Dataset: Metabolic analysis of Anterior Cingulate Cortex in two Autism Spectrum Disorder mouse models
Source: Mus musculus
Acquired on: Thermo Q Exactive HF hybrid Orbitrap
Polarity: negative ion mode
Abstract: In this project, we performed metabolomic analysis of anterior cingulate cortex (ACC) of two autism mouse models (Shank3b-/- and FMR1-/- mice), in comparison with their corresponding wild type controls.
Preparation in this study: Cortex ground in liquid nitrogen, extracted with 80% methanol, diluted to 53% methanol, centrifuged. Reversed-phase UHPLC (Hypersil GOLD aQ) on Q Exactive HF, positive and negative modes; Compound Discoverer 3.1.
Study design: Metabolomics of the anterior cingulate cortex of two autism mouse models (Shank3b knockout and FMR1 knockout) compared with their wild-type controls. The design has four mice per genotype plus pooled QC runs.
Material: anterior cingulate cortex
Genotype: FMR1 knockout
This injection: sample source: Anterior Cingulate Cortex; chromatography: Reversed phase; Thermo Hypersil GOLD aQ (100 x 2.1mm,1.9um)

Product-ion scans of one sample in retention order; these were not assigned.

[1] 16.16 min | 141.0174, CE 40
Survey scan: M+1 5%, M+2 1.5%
strong (>30%): 59.0141
medium (5-30%): 129.9037

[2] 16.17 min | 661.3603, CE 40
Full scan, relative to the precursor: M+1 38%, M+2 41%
strong (>30%): 302.2890
medium (5-30%): 56.0831 298.7362 459.7142 445.6888 427.4582 562.7870 207.9640 58.0784

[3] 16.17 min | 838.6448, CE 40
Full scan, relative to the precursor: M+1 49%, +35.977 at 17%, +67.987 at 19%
strong (>30%): 281.2492 302.2939
medium (5-30%): 59.0139 506.6757 310.8443 281.2189 599.0942 167.2051

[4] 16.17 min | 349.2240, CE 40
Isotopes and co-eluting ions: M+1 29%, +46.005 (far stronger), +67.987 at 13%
strong (>30%): 349.2241
medium (5-30%): 317.1971 203.1100 196.9799 262.8427 91.0937 160.1234 268.7951

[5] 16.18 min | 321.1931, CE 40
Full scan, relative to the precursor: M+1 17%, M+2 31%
strong (>30%): 321.1927 76.9704 303.1823
medium (5-30%): 287.1490 150.9890 302.2917 152.9680 305.1600
weak (<5%): 239.1109 94.9811 213.8473 128.8346 101.1362

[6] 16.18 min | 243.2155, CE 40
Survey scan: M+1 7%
strong (>30%): 243.2158 142.9261
medium (5-30%): 141.9291 167.0534

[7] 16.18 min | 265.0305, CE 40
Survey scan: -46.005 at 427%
strong (>30%): 133.0093
medium (5-30%): 221.0241 265.0319 96.9603 131.0135 173.8338 59.0141 70.8973

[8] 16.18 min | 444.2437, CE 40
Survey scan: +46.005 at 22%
strong (>30%): 444.2456 302.2798
medium (5-30%): 251.8021 70.9597 99.9955 302.3132 80.9635

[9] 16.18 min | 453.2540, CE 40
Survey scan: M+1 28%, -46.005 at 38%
strong (>30%): 302.3010 59.0138
medium (5-30%): 229.8788 89.0705 313.7458

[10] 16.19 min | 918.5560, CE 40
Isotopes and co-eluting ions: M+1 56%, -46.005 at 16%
strong (>30%): 115.9211 130.9444
medium (5-30%): 302.2825 641.9644 235.7693

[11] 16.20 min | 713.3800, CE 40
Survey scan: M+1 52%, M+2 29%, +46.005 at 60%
strong (>30%): 713.3766 302.3078 166.1330 185.3505 104.7714 167.4118 139.5561
medium (5-30%): 73.5260

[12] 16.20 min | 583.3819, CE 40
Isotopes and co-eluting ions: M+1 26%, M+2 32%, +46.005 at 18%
strong (>30%): 71.4111 57.7911 168.0844 469.1596 57.6273 70.6779 101.1435 107.2339 182.6930 131.2144 125.5126 116.4002 111.6749

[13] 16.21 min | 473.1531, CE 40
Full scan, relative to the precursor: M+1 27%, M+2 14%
strong (>30%): 473.1522
medium (5-30%): 228.9305 423.1127 78.9595 314.1157 337.7099 192.1322 239.1280 55.9576

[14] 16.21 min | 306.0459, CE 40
strong (>30%): 288.0364 302.2963 175.0215 174.0248 202.9648 136.1369

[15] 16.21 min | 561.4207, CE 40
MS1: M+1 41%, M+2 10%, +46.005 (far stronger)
strong (>30%): 561.4192 302.2899
medium (5-30%): 368.9671 529.5308 449.7823 84.9096

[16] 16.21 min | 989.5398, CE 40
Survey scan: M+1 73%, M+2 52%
strong (>30%): 501.0935 745.3136
medium (5-30%): 727.3006 302.3006 282.0672 951.4501 346.3287 429.9678 879.6008 416.3834 935.5917 108.1049 81.0443

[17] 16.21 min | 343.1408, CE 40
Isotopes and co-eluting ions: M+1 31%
strong (>30%): 343.1401 99.9259 177.9033
medium (5-30%): 302.2950 133.8674 249.2736

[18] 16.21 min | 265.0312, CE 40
strong (>30%): 133.0094
medium (5-30%): 265.0296 96.9601 221.0252 131.0149 59.0138 215.1007 123.8685

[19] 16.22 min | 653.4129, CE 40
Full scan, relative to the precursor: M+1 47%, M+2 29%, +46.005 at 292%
strong (>30%): 409.1919
medium (5-30%): 489.4989 653.4079 343.1538 501.2990 121.1228 288.2329 304.9956

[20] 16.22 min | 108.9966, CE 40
strong (>30%): 76.9703 108.9966
medium (5-30%): 94.9809 90.9860
weak (<5%): 60.9753 103.9451

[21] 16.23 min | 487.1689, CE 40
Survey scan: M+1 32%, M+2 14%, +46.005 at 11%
strong (>30%): 487.1686
medium (5-30%): 455.1410 423.1146 242.9467

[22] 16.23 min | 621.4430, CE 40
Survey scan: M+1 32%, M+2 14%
strong (>30%): 302.2899 95.0557 59.0141 610.0305

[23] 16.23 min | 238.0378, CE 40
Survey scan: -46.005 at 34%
strong (>30%): 59.0141
medium (5-30%): 112.0647 73.9890 117.1371 114.8966

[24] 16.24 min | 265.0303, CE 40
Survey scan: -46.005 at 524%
strong (>30%): 133.0094 265.0308
medium (5-30%): 221.0234 96.9603 131.0137 249.0937 91.1274

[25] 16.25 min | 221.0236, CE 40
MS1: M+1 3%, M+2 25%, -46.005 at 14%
strong (>30%): 221.0238
medium (5-30%): 89.0026
weak (<5%): 177.0179 118.2776 174.7558 80.1704 82.2489

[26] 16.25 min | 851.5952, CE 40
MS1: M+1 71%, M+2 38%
strong (>30%): 607.3699 851.5859 302.3051 363.1490
medium (5-30%): 591.3394 437.1682 432.1371 459.8485 800.9026 628.3517

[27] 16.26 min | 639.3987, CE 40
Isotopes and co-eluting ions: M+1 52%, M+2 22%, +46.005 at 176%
strong (>30%): 395.1755 363.1503
medium (5-30%): 639.3991 302.3005 379.1428 224.9713
weak (<5%): 381.1592 302.2650 403.8707 295.2722 395.2252

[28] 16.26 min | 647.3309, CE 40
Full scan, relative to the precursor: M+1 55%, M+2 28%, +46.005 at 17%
strong (>30%): 647.3312 302.3046
medium (5-30%): 358.8610 552.5906 355.6604 255.2350 146.8627 319.2588 427.2334 217.9812

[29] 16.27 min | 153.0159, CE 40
strong (>30%): 133.0097
medium (5-30%): 153.0160
weak (<5%): 134.0093 89.0028 78.9595

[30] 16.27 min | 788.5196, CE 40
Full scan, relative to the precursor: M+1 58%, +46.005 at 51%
strong (>30%): 281.2487 327.2323 78.9593 788.5253 283.2670
medium (5-30%): 152.9969 152.9239

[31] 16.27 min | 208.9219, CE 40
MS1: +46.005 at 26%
strong (>30%): 178.9114
medium (5-30%): 59.0139 208.9215 93.7326 114.1703 90.2090 54.1878

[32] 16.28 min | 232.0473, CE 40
strong (>30%): 232.0476 59.0140
medium (5-30%): 142.9251 126.0468 91.8887

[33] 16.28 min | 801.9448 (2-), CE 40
strong (>30%): 1544.8738 505.0176 828.7300 302.2911 322.3633 429.1986 1130.5638 932.0073 198.7804 119.6922 189.9264

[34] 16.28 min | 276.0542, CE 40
strong (>30%): 131.0141 130.0173 276.0553 232.0474
medium (5-30%): 144.0326 203.0057 229.9288 202.9818

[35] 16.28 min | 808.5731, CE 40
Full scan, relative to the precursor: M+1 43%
strong (>30%): 302.3022 255.2343 281.2513 78.9593
medium (5-30%): 797.7169 724.8560 545.2850 76.0658 73.0732

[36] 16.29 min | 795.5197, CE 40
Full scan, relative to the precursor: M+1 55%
strong (>30%): 303.2328 281.2497 795.5151 415.3840 92.0729
medium (5-30%): 58.9455

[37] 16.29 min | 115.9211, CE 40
strong (>30%): 115.9210 99.9261
weak (<5%): 100.9263

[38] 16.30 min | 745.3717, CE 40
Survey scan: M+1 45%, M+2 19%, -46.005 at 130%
strong (>30%): 281.2497 255.2347 501.0933 685.3450 282.2520 302.2776 302.3111
medium (5-30%): 78.9597 540.2996 676.9849 381.3863 256.2372 714.8990 339.2344 64.0866

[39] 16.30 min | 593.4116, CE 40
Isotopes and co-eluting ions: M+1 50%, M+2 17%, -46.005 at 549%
strong (>30%): 87.6075 380.5170

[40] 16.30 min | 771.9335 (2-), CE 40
strong (>30%): 281.2493 283.2648
medium (5-30%): 309.2803 835.2800 255.2356 152.9968 290.0895 771.9240
weak (<5%): 130.9451 400.9235 1039.8556 573.8216 552.9115 129.9312 353.2653 114.1703 510.0171 144.8924 112.0150

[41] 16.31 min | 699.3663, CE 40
strong (>30%): 699.3633 281.2491 255.2325 395.1751
medium (5-30%): 639.3994 302.3087 455.1384 423.1163 302.2693 134.1314 241.9876 209.1603 117.9261 83.9024 53.9710

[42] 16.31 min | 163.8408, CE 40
strong (>30%): 163.8407 144.0343
medium (5-30%): 119.9250 108.9960 50.9199

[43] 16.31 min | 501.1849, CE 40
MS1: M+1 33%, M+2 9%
strong (>30%): 501.1822
medium (5-30%): 100.0849 127.8408 81.0012

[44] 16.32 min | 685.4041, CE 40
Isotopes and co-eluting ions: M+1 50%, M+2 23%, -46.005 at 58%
strong (>30%): 381.1597 625.3814 363.1489
medium (5-30%): 365.1269 423.1149 441.1237 302.3134 302.2735 381.1102 270.9218
weak (<5%): 459.1337 385.1069 425.0995 149.1148 75.0123

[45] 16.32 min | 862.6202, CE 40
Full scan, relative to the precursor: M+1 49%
strong (>30%): 281.2492 78.9593 283.2656 727.5259
medium (5-30%): 125.0010 447.2881 302.3077 701.5062 255.2340 309.2794 626.2938 338.8370 142.8945 152.9958 65.9650 98.1014

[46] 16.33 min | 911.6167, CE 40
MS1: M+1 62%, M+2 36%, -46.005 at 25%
strong (>30%): 851.5842 607.3728 725.1139 73.0688 388.0450 818.0824 618.1976 87.9350 68.9016

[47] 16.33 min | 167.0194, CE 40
strong (>30%): 147.0254 153.0044
medium (5-30%): 134.9935 119.0954

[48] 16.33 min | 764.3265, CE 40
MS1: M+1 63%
strong (>30%): 274.8821 180.1241 491.7629 265.0489 64.9788

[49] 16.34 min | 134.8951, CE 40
strong (>30%): 134.8951
medium (5-30%): 99.9262
weak (<5%): 120.9777 93.0347

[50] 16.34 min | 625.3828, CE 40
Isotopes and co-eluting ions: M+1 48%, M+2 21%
strong (>30%): 381.1601 363.1500
medium (5-30%): 625.3829 365.1282 210.9569
weak (<5%): 609.3514 61.9886 347.1180 212.9357 220.9761 427.3041

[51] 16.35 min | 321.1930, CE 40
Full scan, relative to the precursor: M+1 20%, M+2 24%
strong (>30%): 321.1928 76.9703 303.1826
medium (5-30%): 287.1523 305.1619 150.9892
weak (<5%): 74.9905 161.9017 105.9931

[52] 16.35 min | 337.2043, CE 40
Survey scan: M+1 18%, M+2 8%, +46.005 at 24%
strong (>30%): 337.2069 305.1840
medium (5-30%): 302.3067 289.1505 108.9969 302.2715 272.9341 321.9963 293.7849
weak (<5%): 102.9452

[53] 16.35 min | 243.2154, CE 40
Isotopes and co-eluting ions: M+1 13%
strong (>30%): 243.2158 142.9251
medium (5-30%): 141.9291 227.1853 101.1303 55.9330

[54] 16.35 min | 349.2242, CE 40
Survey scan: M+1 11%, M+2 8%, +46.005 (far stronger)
strong (>30%): 349.2250 302.3016
medium (5-30%): 317.1982 265.2115

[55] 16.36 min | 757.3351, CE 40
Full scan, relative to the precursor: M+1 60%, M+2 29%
strong (>30%): 115.9210 302.2837
medium (5-30%): 281.2489 283.2662 130.9446 446.7620 272.0800 331.7290 170.7895 78.9592

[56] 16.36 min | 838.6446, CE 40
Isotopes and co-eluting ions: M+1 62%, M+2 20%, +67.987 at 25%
strong (>30%): 281.2495 302.3114 302.2703
medium (5-30%): 78.9593 642.2321 77.0367 155.1533

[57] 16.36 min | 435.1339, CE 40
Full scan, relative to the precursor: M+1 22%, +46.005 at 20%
strong (>30%): 435.1334 154.8340 152.0086 161.1750

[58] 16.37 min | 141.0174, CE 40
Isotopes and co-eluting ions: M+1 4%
strong (>30%): 59.0139
medium (5-30%): 64.4973 58.2877

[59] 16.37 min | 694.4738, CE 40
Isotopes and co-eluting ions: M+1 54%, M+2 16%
strong (>30%): 115.9212 302.3029 466.3195 65.0395 534.0695 403.3747 198.8435 130.9443 256.2323

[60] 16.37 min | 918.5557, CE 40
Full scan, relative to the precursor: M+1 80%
strong (>30%): 115.9211 130.9449
medium (5-30%): 823.6783 424.9580 270.8557
